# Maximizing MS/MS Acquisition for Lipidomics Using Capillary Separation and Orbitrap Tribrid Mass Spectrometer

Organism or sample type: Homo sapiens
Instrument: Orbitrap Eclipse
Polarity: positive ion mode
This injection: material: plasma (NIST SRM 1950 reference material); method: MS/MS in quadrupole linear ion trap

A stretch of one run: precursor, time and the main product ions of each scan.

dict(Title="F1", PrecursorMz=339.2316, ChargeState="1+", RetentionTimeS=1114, m_z=np.array([54.9920, 56.9460, 67.0080, 69.0241, 70.9741, 81.0810, 83.0640, 85.0181, 95.0530, 97.0590, 99.0270, 109.1000, 111.0800, 122.9570, 133.0150, 135.1281, 175.0701, 227.1540, 247.2440, 283.1570, 339.2281]), h=np.array([872, 2346, 504, 2120, 1113, 1122, 2020, 906, 1918, 1726, 390, 1044, 998, 564, 521, 701, 836, 742, 547, 9721, 9999]))

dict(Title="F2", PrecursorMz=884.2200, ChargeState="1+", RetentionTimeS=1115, m_z=np.array([99.9290, 123.0731, 135.0970, 184.1011, 267.1940, 294.9590, 306.3441, 310.1271, 313.3250, 344.8281, 354.2130, 384.3371, 425.5051, 428.5260, 510.2690, 537.5560, 574.8831, 624.5140, 639.4790, 668.5880, 715.3190, 731.9190]), h=np.array([1282, 640, 804, 2032, 9999, 680, 1467, 684, 635, 553, 595, 696, 704, 633, 619, 640, 610, 804, 657, 560, 621, 671]))

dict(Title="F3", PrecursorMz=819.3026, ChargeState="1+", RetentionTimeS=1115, m_z=np.array([70.9940, 81.0891, 82.9931, 86.0910, 94.9980, 96.1120, 97.0840, 111.0490, 114.0310, 123.1020, 126.0690, 153.8920, 154.2020, 163.0420, 184.0571, 212.1881, 306.2960, 310.2790, 325.3710, 340.2250, 346.1001, 565.0480]), h=np.array([1478, 1870, 1896, 2866, 2744, 1366, 1446, 1959, 2464, 3781, 1859, 1559, 2326, 1656, 9999, 2844, 1449, 2658, 1360, 2539, 1625, 1448]))

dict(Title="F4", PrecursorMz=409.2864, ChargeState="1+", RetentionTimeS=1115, m_z=np.array([56.9870, 69.0720, 81.0201, 83.0240, 95.0520, 97.0321, 149.1311, 226.9801, 229.0430, 241.2210, 271.0630, 283.1620, 297.1260, 349.0650, 353.3320, 391.2330]), h=np.array([837, 402, 534, 507, 709, 630, 460, 870, 1426, 462, 1843, 1417, 1971, 479, 9999, 551]))

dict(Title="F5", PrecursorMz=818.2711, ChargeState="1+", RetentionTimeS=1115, m_z=np.array([80.9590, 87.0590, 93.0220, 95.0510, 109.1231, 112.9970, 123.1380, 164.8441, 183.7910, 184.1241, 210.2430, 219.9080, 222.1720, 225.0361, 235.9740, 240.1960, 277.8860, 401.3050, 402.4080, 492.3370, 551.6360, 782.3370]), h=np.array([2268, 1157, 2101, 9999, 3098, 1382, 1929, 1210, 1444, 2912, 2464, 1048, 2345, 1108, 1074, 2149, 1882, 1242, 1083, 1352, 1237, 1343]))

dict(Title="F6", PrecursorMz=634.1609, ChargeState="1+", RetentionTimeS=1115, m_z=np.array([88.9500, 95.0430, 133.0090, 156.0990, 174.1111, 184.0730, 355.9830, 356.6501, 383.7120, 384.9991, 398.7700, 399.6770, 425.7900, 426.1500, 426.7850, 441.0380, 467.6860, 468.1171, 469.0190, 509.8790, 524.9520, 551.9800]), h=np.array([1093, 1876, 1120, 1764, 9999, 2130, 984, 627, 2173, 1348, 694, 718, 862, 965, 963, 614, 642, 859, 609, 2514, 1368, 1960]))

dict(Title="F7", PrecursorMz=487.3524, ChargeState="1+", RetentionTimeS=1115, m_z=np.array([59.9320, 61.9460, 102.1370, 315.2390, 319.0360, 346.3370, 375.1380, 431.2621, 469.1230]), h=np.array([532, 795, 662, 803, 572, 9999, 2048, 8832, 584]))

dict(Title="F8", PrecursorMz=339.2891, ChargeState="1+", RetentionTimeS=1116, m_z=np.array([55.0120, 56.9701, 67.0100, 68.9940, 71.0790, 81.0560, 83.1000, 95.0960, 99.0760, 106.9971, 111.1110, 120.9970, 123.1110, 125.1000, 135.1300, 147.1161, 149.1210, 175.1170, 227.0790, 265.1670, 283.1941, 321.1950]), h=np.array([1179, 3345, 751, 2398, 1332, 1589, 2088, 2137, 473, 522, 1079, 1331, 727, 600, 1040, 567, 551, 879, 565, 591, 9999, 754]))

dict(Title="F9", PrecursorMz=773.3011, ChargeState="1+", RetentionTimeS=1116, m_z=np.array([71.0900, 80.9771, 83.0350, 85.1070, 95.0530, 97.1321, 109.0321, 123.0860, 184.0611, 221.0670, 225.1710, 239.1931, 240.0730, 295.2670, 296.2930, 298.9951, 300.1520, 313.0580, 508.0070, 517.8630, 755.3190, 756.2890]), h=np.array([1391, 2066, 1910, 1025, 2776, 1280, 1891, 1081, 4755, 2146, 2279, 7392, 1301, 1721, 999, 1125, 9999, 862, 1322, 1637, 1062, 4843]))

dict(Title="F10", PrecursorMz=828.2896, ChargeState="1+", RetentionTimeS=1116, m_z=np.array([73.9211, 88.0900, 123.0891, 144.9740, 183.8680, 184.1860, 239.0880, 345.9711, 359.1800, 371.2130, 426.8940, 462.6740, 463.1810, 512.8831, 593.0331, 641.6030, 645.5380, 646.4720, 663.0820, 700.2140, 769.1400, 811.2051]), h=np.array([8681, 3222, 3589, 3703, 2988, 9999, 3061, 4004, 4353, 3945, 4387, 3357, 4443, 3034, 3447, 3840, 4665, 6533, 5703, 4628, 4272, 3547]))

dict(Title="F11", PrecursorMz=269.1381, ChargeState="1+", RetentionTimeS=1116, m_z=np.array([46.0021, 54.8950, 57.0231, 68.9710, 70.0890, 80.9960, 83.1040, 85.0561, 94.8881, 97.1291, 98.9820, 100.0200, 110.1000, 121.1240, 146.8940, 158.0820, 199.0450, 200.1491, 210.0631, 214.0970, 228.0141, 252.1740]), h=np.array([826, 1771, 9999, 563, 748, 733, 1299, 2229, 1489, 718, 4780, 4126, 875, 447, 572, 2315, 738, 702, 543, 1433, 695, 1772]))

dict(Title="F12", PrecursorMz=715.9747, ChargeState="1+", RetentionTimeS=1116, m_z=np.array([119.0940, 356.8270, 383.8420, 384.8190, 399.7151, 400.8880, 425.6660, 426.0110, 426.7850, 468.6970, 469.0450, 483.7831, 489.9660, 510.8970, 514.7410, 536.8721, 542.8740, 564.0400, 564.7820, 578.8130, 591.8860, 606.0261]), h=np.array([2478, 2934, 1238, 5893, 1516, 2381, 1297, 1564, 9999, 3684, 2878, 3686, 1894, 9579, 2905, 1412, 2859, 1291, 2241, 4877, 2074, 4436]))

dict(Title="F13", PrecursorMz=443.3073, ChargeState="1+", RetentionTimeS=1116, m_z=np.array([56.9940, 71.0670, 121.0820, 139.0650, 185.1521, 203.1140]), h=np.array([658, 1218, 503, 1457, 2978, 9999]))

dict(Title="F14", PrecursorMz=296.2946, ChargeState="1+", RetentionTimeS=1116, m_z=np.array([56.9840, 58.0000, 69.0700, 73.0080, 74.0120, 83.0710, 87.0220, 90.9960, 92.0571, 225.0141, 225.9951, 226.7800, 227.1260, 227.9740]), h=np.array([994, 410, 456, 2561, 989, 497, 677, 2317, 947, 4138, 9999, 600, 570, 1482]))

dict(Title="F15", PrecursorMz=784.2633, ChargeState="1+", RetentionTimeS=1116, m_z=np.array([86.0211, 109.0621, 184.0480, 262.0500, 263.2341, 266.2201, 267.1761, 284.2130, 292.2100, 306.2630, 310.3550, 329.1121, 766.6511]), h=np.array([642, 413, 9999, 440, 908, 496, 3000, 462, 423, 2394, 2614, 623, 665]))

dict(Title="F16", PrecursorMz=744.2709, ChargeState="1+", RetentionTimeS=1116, m_z=np.array([69.0380, 73.9260, 85.1120, 97.0881, 111.0720, 119.0640, 184.0840, 240.2210, 266.2640, 284.1990, 427.7630, 454.7390, 455.0950, 469.8070, 490.0540, 496.8570, 511.8621, 533.9960, 538.9660, 620.4771, 620.8831, 700.2610]), h=np.array([2001, 793, 732, 1791, 851, 688, 2289, 2790, 1247, 531, 650, 597, 510, 1214, 9999, 1206, 2029, 3086, 1512, 533, 2047, 599]))

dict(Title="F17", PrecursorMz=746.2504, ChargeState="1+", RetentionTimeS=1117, m_z=np.array([69.0161, 81.1130, 83.0870, 85.0630, 89.0751, 109.0620, 123.0630, 151.0600, 184.1400, 221.2140, 224.1661, 239.2480, 250.1010, 264.1581, 268.2411, 282.2080, 401.8951, 429.8990, 513.8751, 540.9880, 622.6630, 623.0630]), h=np.array([651, 892, 992, 1461, 565, 745, 464, 669, 2700, 622, 729, 958, 536, 475, 1926, 9999, 572, 854, 1169, 1712, 561, 586]))

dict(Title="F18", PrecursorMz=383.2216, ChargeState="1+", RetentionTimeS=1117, m_z=np.array([54.9141, 57.0251, 67.0091, 68.9980, 71.0701, 81.0471, 83.0810, 84.9781, 95.0770, 97.1210, 109.0471, 123.1600, 137.0780, 155.0351, 177.1340, 197.0790, 213.0330, 271.1310, 299.2090, 327.1160, 355.2280, 365.2930]), h=np.array([1021, 8760, 1714, 2231, 3389, 3609, 3105, 2369, 5753, 2878, 4466, 1342, 1331, 2529, 1579, 1394, 1265, 1372, 2172, 9999, 2712, 2141]))

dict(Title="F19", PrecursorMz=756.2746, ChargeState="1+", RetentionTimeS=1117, m_z=np.array([69.0061, 71.0580, 81.0960, 83.0430, 85.0260, 95.0470, 97.0800, 109.0371, 119.0600, 123.1660, 133.0200, 183.9780, 239.1150, 256.2430, 300.2340, 383.2140, 439.2550, 515.1910, 517.9950, 567.3760, 571.5620, 756.2680]), h=np.array([1247, 1997, 4355, 2942, 4323, 5234, 1344, 4892, 9999, 2467, 3120, 8681, 4624, 1401, 8920, 1476, 1539, 1394, 3088, 1532, 1891, 2827]))

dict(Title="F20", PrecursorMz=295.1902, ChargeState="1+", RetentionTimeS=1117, m_z=np.array([56.9951, 72.9950, 91.0551, 225.0121, 226.9931]), h=np.array([970, 2210, 2406, 9999, 1512]))

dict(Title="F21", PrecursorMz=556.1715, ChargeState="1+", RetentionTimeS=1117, m_z=np.array([72.9980, 88.9990, 123.0451, 133.0640, 177.0880, 222.9771, 225.0810, 227.0010, 243.1750, 280.9570, 284.9810, 297.1371, 299.0930, 299.6770, 301.1341, 355.0740, 358.8281, 371.0620, 429.7020, 485.3230, 500.2350, 538.3391]), h=np.array([718, 1450, 578, 1249, 718, 9999, 3535, 641, 844, 717, 1560, 2900, 7660, 595, 912, 6528, 793, 2160, 1008, 1586, 608, 951]))

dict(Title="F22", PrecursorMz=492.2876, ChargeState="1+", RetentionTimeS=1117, m_z=np.array([74.0200, 102.0800, 123.1101, 151.0050, 195.1201, 251.2321, 284.8100, 327.1680, 363.2190, 383.2220, 385.2891, 392.2970, 419.1830, 474.2950]), h=np.array([493, 1471, 657, 493, 3399, 727, 1052, 702, 2809, 9999, 651, 435, 1498, 1153]))

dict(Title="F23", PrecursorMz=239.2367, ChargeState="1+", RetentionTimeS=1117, m_z=np.array([54.9880, 56.9600, 66.9680, 69.0170, 71.0320, 72.9991, 81.0120, 83.0620, 89.0651, 90.9930, 95.0750, 105.0320, 109.1220, 111.0420, 123.0840, 132.9391, 137.0970, 155.1240, 163.0451, 179.1260, 197.0860, 221.0901]), h=np.array([1002, 4564, 1290, 1058, 1998, 4210, 1576, 827, 2575, 4703, 2625, 2681, 1994, 1305, 1352, 802, 1452, 942, 929, 855, 980, 9999]))

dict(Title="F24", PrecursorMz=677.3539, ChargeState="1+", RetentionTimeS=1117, m_z=np.array([183.9680, 202.9240, 356.7600, 382.8331, 384.7761, 400.0140, 400.6600, 426.7130, 441.8520, 468.7810, 469.2251, 471.2540, 483.9490, 510.8800, 525.8370, 552.9631, 553.3720, 585.0220, 617.4720, 621.2080, 635.3730, 659.2950]), h=np.array([1366, 587, 1685, 571, 4070, 837, 1178, 2659, 1026, 2408, 1590, 990, 694, 3065, 1683, 3763, 785, 496, 7114, 1192, 9999, 549]))

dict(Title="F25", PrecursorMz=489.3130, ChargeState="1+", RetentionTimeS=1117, m_z=np.array([74.1060, 95.0911, 105.0210, 123.0240, 131.0960, 174.0600, 265.1440, 321.1090, 377.2201, 377.7020, 411.1950, 433.2710, 471.1640, 471.5370, 489.3181]), h=np.array([240, 241, 675, 542, 392, 335, 288, 768, 5986, 286, 445, 3276, 319, 268, 9999]))

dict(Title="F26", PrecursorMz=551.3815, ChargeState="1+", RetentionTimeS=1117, m_z=np.array([86.0530, 104.0680, 148.9610, 167.0450, 221.0271, 222.0871, 225.0560, 225.9740, 239.1130, 240.0240, 295.0620, 296.1121, 298.8120, 299.1860, 299.9980, 346.2890, 356.0360, 369.0911, 370.1281, 439.2600, 492.3810, 533.3670]), h=np.array([1065, 6657, 1333, 1186, 3160, 2134, 2805, 1443, 4925, 3848, 2004, 2038, 773, 1400, 1928, 738, 794, 1024, 1945, 829, 9999, 867]))

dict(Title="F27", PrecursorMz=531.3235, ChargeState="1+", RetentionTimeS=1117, m_z=np.array([104.0910, 119.0410, 184.0710, 307.1340, 363.1350, 419.2120, 475.3280]), h=np.array([603, 406, 744, 999, 4209, 9999, 5590]))

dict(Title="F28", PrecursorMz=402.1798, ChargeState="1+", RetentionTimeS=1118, m_z=np.array([56.9320, 83.0160, 97.1070, 98.9761, 100.0731, 149.0370, 166.9711, 171.0790, 197.0330, 221.0540, 222.0960, 225.0200, 226.0240, 239.1490, 240.0600, 291.0910, 295.1721, 296.1320, 300.0601, 314.0820, 347.1610, 385.3380]), h=np.array([987, 823, 806, 4499, 1470, 1699, 1306, 1157, 1553, 1929, 2610, 4519, 4946, 2248, 3278, 7314, 1008, 4379, 1937, 1288, 9999, 3808]))

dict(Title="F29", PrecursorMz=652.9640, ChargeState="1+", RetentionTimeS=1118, m_z=np.array([356.7761, 384.6900, 385.1960, 399.6590, 400.0940, 400.7501, 410.8220, 426.8080, 441.9320, 468.9041, 483.6600, 483.9771, 485.0380, 510.8621, 515.0620, 525.9230, 552.9900, 585.0000]), h=np.array([1515, 2519, 637, 463, 492, 834, 403, 4087, 1136, 4919, 901, 1234, 502, 5571, 940, 4384, 9999, 2563]))

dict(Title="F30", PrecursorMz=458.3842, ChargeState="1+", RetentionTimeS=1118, m_z=np.array([56.9481, 71.0601, 89.0650, 102.0541, 109.0060, 119.1060, 121.0800, 127.1260, 133.0540, 153.0190, 165.0211, 181.0551, 185.0380, 199.0461, 203.1991, 308.2730, 315.2241, 345.1360, 346.1891, 401.1501, 402.2220]), h=np.array([520, 522, 719, 494, 1197, 424, 502, 4953, 695, 1377, 448, 2946, 446, 2210, 2734, 1929, 1122, 511, 1695, 1744, 9999]))

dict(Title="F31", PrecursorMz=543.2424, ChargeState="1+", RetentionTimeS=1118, m_z=np.array([89.0860, 102.0720, 104.0550, 105.0771, 123.1451, 142.0501, 146.9750, 184.0360, 341.2791, 342.2581, 357.1860, 375.0540, 384.8810, 402.1850, 426.7961, 431.2390, 468.8960, 469.3060, 473.2820, 484.1920, 487.3711, 525.5270]), h=np.array([1166, 1461, 3638, 1541, 1479, 2466, 1485, 1992, 1438, 1478, 1116, 1887, 1542, 1656, 1506, 4302, 1417, 1334, 2121, 8935, 9999, 2668]))

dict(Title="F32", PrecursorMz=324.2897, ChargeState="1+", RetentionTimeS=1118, m_z=np.array([56.9500, 60.0730, 68.9961, 71.0311, 81.0960, 83.0591, 94.9380, 96.9811, 100.9630, 109.0690, 115.0410, 121.1190, 145.1651, 202.1410, 211.9901, 242.3070, 267.8880, 268.3290, 271.0741, 282.0420, 289.2761, 306.3201]), h=np.array([6003, 1574, 3190, 1531, 5412, 3123, 2535, 2051, 3601, 2260, 2272, 1572, 1699, 4698, 2972, 9999, 5003, 2137, 1858, 1633, 1999, 2484]))

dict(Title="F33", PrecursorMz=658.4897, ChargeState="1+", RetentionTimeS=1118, m_z=np.array([83.0560, 89.0270, 95.0430, 97.0850, 109.1380, 132.9930, 177.1260, 184.1261, 188.9491, 213.0401, 226.9971, 313.3550, 367.2190, 375.8340, 385.2780, 419.9431, 453.3030, 467.3880, 469.3330, 483.3560, 623.5801, 658.4860]), h=np.array([1233, 1998, 1982, 1290, 1091, 2162, 1388, 1172, 1776, 4895, 5790, 1202, 5351, 1462, 9999, 1197, 5224, 1356, 3100, 5244, 5693, 6025]))

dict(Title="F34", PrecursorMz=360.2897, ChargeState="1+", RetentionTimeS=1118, m_z=np.array([56.9511, 67.0440, 81.0600, 83.1020, 95.0871, 99.0300, 107.0691, 109.0981, 121.1040, 123.0451, 129.0250, 135.1020, 149.0931, 151.0710, 161.1090, 163.0290, 185.1090, 191.2250, 229.2870, 301.3010, 305.1711, 343.2910]), h=np.array([5317, 2903, 4577, 5712, 6259, 3430, 3127, 5537, 4785, 4580, 5112, 7758, 3235, 3779, 3881, 4201, 8700, 3840, 2469, 3969, 5815, 9999]))

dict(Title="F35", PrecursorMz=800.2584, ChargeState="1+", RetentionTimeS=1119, m_z=np.array([556.9401, 569.9110, 583.9730, 598.0660, 612.0780, 626.1830, 640.1760, 654.0911, 668.1730, 682.0731, 697.1910, 726.2360, 726.9590, 740.1550, 782.2960]), h=np.array([1014, 704, 471, 765, 774, 641, 597, 1232, 713, 615, 651, 9999, 431, 610, 734]))

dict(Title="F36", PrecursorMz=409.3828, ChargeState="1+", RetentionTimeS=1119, m_z=np.array([56.9750, 68.9701, 81.0711, 83.0510, 95.1031, 97.0981, 107.0520, 111.1031, 121.1171, 123.1360, 135.0200, 137.0661, 149.1420, 163.1301, 191.0941, 203.2440, 205.1500, 217.1370, 229.0630, 297.2220, 353.3021, 391.3910]), h=np.array([1838, 2825, 3188, 2241, 5015, 1644, 1910, 1595, 3684, 3248, 3322, 1768, 4322, 2290, 5787, 4553, 3054, 1591, 2422, 2567, 9999, 2009]))

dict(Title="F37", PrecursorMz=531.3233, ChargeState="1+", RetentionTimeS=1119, m_z=np.array([118.9900, 363.0550, 364.1610, 381.4131, 403.2280, 419.1520, 420.2020, 459.2480, 473.3081, 475.2380, 476.2770, 497.4110, 514.3700, 515.3470]), h=np.array([408, 1589, 3003, 426, 1047, 3498, 9999, 1349, 911, 1191, 6362, 448, 532, 710]))

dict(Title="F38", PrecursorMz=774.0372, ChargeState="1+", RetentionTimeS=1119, m_z=np.array([221.1060, 225.0791, 239.1231, 355.0060, 382.6530, 383.0220, 424.9110, 439.7881, 440.7240, 466.9390, 481.9300, 508.9341, 512.8280, 513.8750, 524.9280, 540.9351, 550.8621, 576.7540, 589.8580, 603.8690, 714.1000, 756.4020]), h=np.array([3513, 1992, 2588, 4497, 5175, 2462, 3803, 2015, 2729, 6391, 1841, 9999, 6342, 1794, 1981, 6352, 2063, 3903, 2622, 3252, 5834, 1849]))

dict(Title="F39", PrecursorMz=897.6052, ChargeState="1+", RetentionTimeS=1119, m_z=np.array([81.0531, 88.0510, 123.1340, 156.1551, 184.0230, 202.1540, 203.0740, 259.8210, 260.1360, 283.2630, 283.8611, 328.3340, 340.3380, 356.2690, 357.2960, 383.3870, 438.2550, 460.2470, 497.1250, 639.4691, 709.4371, 748.6490]), h=np.array([592, 519, 3098, 632, 757, 2017, 553, 605, 6690, 4887, 503, 554, 4735, 3580, 485, 588, 852, 790, 765, 9999, 631, 481]))

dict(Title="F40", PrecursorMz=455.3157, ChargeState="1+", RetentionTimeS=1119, m_z=np.array([56.9530, 69.0990, 71.0260, 81.0790, 95.0291, 101.9860, 123.0561, 149.0120, 203.0250, 220.1070, 231.2101, 260.0981, 311.3510, 325.2350, 339.2220, 367.3000, 368.4001, 399.1940, 423.1050, 423.4500, 437.3780, 455.3190]), h=np.array([781, 268, 295, 442, 317, 257, 1506, 224, 511, 353, 575, 2737, 1081, 197, 568, 277, 2915, 504, 429, 312, 333, 9999]))

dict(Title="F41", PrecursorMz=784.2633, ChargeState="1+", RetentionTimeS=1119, m_z=np.array([81.1010, 85.9660, 95.1191, 96.0091, 109.1390, 151.1320, 151.9951, 184.0670, 185.0390, 266.0650, 267.2070, 268.2231, 282.3141, 292.2701, 293.3000, 310.3611, 311.2801, 340.3740, 376.9791, 377.3040, 486.1851, 487.0920]), h=np.array([1294, 908, 729, 616, 815, 644, 747, 9999, 1083, 820, 1022, 1291, 967, 1633, 4963, 1782, 3059, 837, 600, 825, 1365, 1282]))

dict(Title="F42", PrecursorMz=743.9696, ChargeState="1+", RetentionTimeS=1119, m_z=np.array([69.0530, 74.0580, 83.0660, 97.1320, 126.0580, 240.2270, 266.2810, 412.7331, 454.8120, 469.8570, 490.0421, 496.8810, 511.9450, 534.0620, 538.8391, 600.2180, 620.9351, 700.3010]), h=np.array([1568, 520, 1737, 1793, 410, 2387, 1518, 663, 546, 555, 9999, 778, 936, 3462, 974, 508, 1111, 508]))

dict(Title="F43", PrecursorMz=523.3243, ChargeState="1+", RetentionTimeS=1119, m_z=np.array([86.0880, 104.1220, 105.1100, 184.0000, 184.9711, 365.3061, 463.2820, 467.3360, 487.4580, 505.4081]), h=np.array([738, 6178, 1689, 9999, 2421, 411, 2617, 1432, 492, 2770]))

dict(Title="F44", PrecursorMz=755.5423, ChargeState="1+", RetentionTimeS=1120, m_z=np.array([124.0140, 144.0060, 183.9980, 242.0690, 299.2650, 312.1830, 326.2150, 340.3271, 355.1470, 422.4831, 423.4550, 438.3541, 495.4081, 566.4590, 570.6531, 622.4990, 692.3680]), h=np.array([583, 645, 2278, 600, 3210, 2654, 462, 7743, 523, 412, 585, 9999, 2148, 7704, 1584, 3037, 453]))

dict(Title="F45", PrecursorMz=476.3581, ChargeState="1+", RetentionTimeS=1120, m_z=np.array([72.9960, 91.0101, 117.0641, 149.0240, 158.9740, 167.0430, 221.1340, 223.0670, 225.1030, 227.0770, 239.0010, 265.1750, 281.0740, 295.1170, 299.0140, 313.1230, 339.2431, 355.0060, 364.1180, 369.1360, 381.2891, 420.1690]), h=np.array([1280, 904, 1345, 5136, 662, 4116, 7489, 434, 8437, 1393, 9999, 532, 1739, 7914, 8817, 1850, 1171, 1200, 1064, 7587, 5820, 828]))

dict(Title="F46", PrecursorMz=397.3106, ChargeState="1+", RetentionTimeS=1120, m_z=np.array([56.9470, 67.0031, 68.9850, 71.0291, 81.0320, 83.0090, 85.0840, 95.0700, 97.1280, 109.1220, 111.0831, 119.1490, 123.0681, 137.1640, 154.9220, 175.0540, 245.2420, 299.0651, 333.2220, 341.1080, 361.2641, 379.2490]), h=np.array([7867, 2894, 2206, 3807, 4815, 2856, 2360, 6235, 3715, 3690, 2527, 9999, 2899, 2412, 3325, 2299, 3009, 2076, 2703, 3665, 2109, 4454]))

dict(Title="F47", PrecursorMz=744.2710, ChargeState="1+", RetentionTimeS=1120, m_z=np.array([69.0000, 73.9620, 83.0991, 83.9950, 97.0280, 98.0950, 110.9891, 184.0850, 186.0821, 240.2150, 241.1821, 266.1280, 267.1541, 490.0440, 491.0521, 512.8070, 533.9500, 534.8900, 535.2940, 539.9960, 621.8260, 701.2740]), h=np.array([2597, 815, 2795, 1266, 2722, 795, 1291, 4255, 692, 1846, 2695, 719, 1993, 9999, 6987, 2624, 3764, 1306, 3154, 1782, 1897, 769]))

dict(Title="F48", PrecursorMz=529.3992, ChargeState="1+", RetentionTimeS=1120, m_z=np.array([104.1271, 184.0341, 511.3930]), h=np.array([7597, 9999, 1964]))

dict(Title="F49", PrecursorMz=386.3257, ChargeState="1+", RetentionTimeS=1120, m_z=np.array([56.9831, 72.9591, 74.0300, 91.0850, 99.0270, 148.9680, 149.9940, 167.0011, 168.0200, 221.0860, 222.1451, 225.0101, 226.0771, 226.9920, 228.0890, 239.0560, 240.0970, 296.2271, 298.9181, 300.0280, 301.2860, 324.3510]), h=np.array([1330, 2731, 2150, 2888, 1089, 2381, 1645, 1889, 1060, 2600, 4563, 8726, 9999, 2005, 2449, 4017, 5292, 1579, 2123, 4137, 1572, 2082]))

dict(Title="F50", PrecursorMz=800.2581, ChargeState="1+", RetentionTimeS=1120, m_z=np.array([201.0801, 292.2671, 310.3010, 571.0770, 613.2570, 641.1150, 655.1750, 669.1160, 683.1620, 698.3130, 726.1950, 727.2241]), h=np.array([428, 837, 785, 555, 422, 905, 981, 615, 489, 759, 1560, 9999]))

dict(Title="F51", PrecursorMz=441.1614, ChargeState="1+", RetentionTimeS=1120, m_z=np.array([69.0530, 71.0670, 81.0261, 95.0890, 97.0600, 99.0810, 109.1250, 111.0920, 120.9420, 135.1060, 153.1210, 159.0791, 181.1190, 199.0260, 203.0901, 265.2420, 329.2430, 341.3670, 352.1121, 381.3160, 385.1180, 423.1670]), h=np.array([1092, 1587, 1909, 2601, 1466, 9999, 2195, 1107, 1583, 1292, 1508, 5365, 4371, 895, 1204, 2627, 1177, 2832, 3651, 5358, 3144, 1264]))

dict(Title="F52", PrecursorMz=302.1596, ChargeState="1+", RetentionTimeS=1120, m_z=np.array([54.9771, 56.9570, 81.0590, 95.0830, 99.0120, 102.0820, 123.1080, 141.0421, 145.0400, 147.0730, 162.0850, 202.1060, 213.0580, 256.0331, 283.9930]), h=np.array([1025, 452, 668, 502, 9999, 2349, 1120, 592, 410, 491, 757, 1070, 1065, 512, 450]))

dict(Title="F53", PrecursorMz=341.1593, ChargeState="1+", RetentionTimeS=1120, m_z=np.array([54.9291, 56.9800, 68.9760, 71.0181, 73.0041, 81.0440, 83.0691, 85.0950, 88.0940, 90.9581, 95.1141, 97.0851, 98.9901, 102.0250, 109.0710, 173.1040, 229.1651, 267.2371, 284.2671, 285.1841, 323.3090, 325.0480]), h=np.array([1483, 2843, 768, 1576, 7118, 1679, 1653, 1005, 937, 6696, 1868, 914, 9999, 739, 1412, 1386, 929, 760, 1627, 3216, 1093, 2754]))

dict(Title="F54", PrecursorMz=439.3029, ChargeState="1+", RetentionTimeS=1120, m_z=np.array([57.0151, 67.0081, 68.9341, 70.9550, 81.0020, 83.0760, 85.0881, 95.0750, 97.1190, 109.1010, 121.0731, 122.9660, 125.1040, 149.0770, 161.0530, 196.9320, 327.0461, 341.2400, 379.2891, 383.1920, 403.2830, 421.3300]), h=np.array([1372, 1579, 954, 1187, 2303, 1160, 1145, 2138, 1465, 1865, 726, 1086, 808, 792, 1094, 658, 8184, 939, 8483, 9999, 2571, 2830]))

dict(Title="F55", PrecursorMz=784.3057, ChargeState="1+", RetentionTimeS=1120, m_z=np.array([68.9440, 81.0871, 83.0801, 86.0290, 95.0640, 97.1040, 109.0820, 123.1040, 137.0981, 152.0711, 166.1380, 180.0690, 184.0460, 265.2780, 266.2320, 267.2650, 284.3110, 292.2210, 306.1430, 310.3410, 486.0040, 766.3610]), h=np.array([689, 1638, 1115, 531, 1711, 1692, 1645, 1168, 507, 1051, 811, 500, 5372, 594, 1433, 1397, 469, 9999, 1058, 7047, 2371, 467]))

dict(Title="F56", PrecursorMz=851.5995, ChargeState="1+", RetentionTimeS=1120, m_z=np.array([73.9850, 81.0021, 95.0750, 184.1460, 198.2150, 216.1430, 301.2540, 337.3210, 436.4471, 637.5520]), h=np.array([715, 1299, 608, 988, 922, 2988, 517, 2413, 9999, 465]))

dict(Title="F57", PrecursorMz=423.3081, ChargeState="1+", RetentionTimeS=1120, m_z=np.array([56.9420, 71.0700, 80.9981, 89.0620, 95.0721, 99.0540, 102.0870, 109.1120, 133.0550, 137.0130, 165.0470, 166.0990, 168.0340, 177.0490, 182.9371, 300.3520, 312.2260, 342.4230, 368.3540, 396.3130, 406.2760, 407.1731]), h=np.array([3286, 2209, 3127, 4116, 2099, 9501, 2462, 2157, 2241, 3635, 6650, 1749, 2678, 1709, 3523, 1599, 1811, 2152, 9999, 1960, 3303, 1682]))

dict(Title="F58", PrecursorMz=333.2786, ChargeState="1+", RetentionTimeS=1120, m_z=np.array([56.9610, 68.9690, 71.0060, 80.9800, 83.1051, 85.0941, 95.0970, 97.0010, 107.1180, 119.0341, 121.1070, 123.0910, 133.0201, 135.0000, 147.0250, 148.9881, 161.1420, 162.9790, 197.0441, 235.2320, 277.0990, 315.2470]), h=np.array([5335, 2837, 3244, 8110, 3170, 3136, 9192, 7314, 3404, 4516, 7483, 5796, 6766, 4037, 3731, 6366, 3066, 4098, 4841, 2876, 3778, 9999]))

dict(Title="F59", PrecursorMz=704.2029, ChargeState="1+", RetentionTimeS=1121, m_z=np.array([66.9441, 81.0810, 83.0761, 95.0481, 97.1260, 98.1021, 100.1400, 112.0520, 123.0950, 130.0090, 165.0360, 182.1440, 184.0370, 191.1610, 208.2190, 226.1481, 244.2510]), h=np.array([1218, 2469, 2956, 5917, 1071, 1100, 630, 991, 1465, 428, 893, 2790, 3305, 491, 5195, 9999, 527]))

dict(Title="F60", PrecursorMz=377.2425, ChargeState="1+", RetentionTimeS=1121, m_z=np.array([56.9500, 69.0220, 71.0031, 80.9830, 83.0850, 84.9881, 88.9951, 95.1141, 109.1280, 117.0960, 123.1271, 135.1191, 137.0181, 149.0700, 177.0861, 265.0370, 317.3220, 321.0980, 327.2631, 335.2050, 341.1940, 359.2170]), h=np.array([3387, 1614, 1576, 1195, 1494, 1705, 1017, 2206, 1456, 962, 1656, 1006, 1276, 2808, 1073, 6952, 1035, 9999, 1341, 7709, 1524, 2858]))
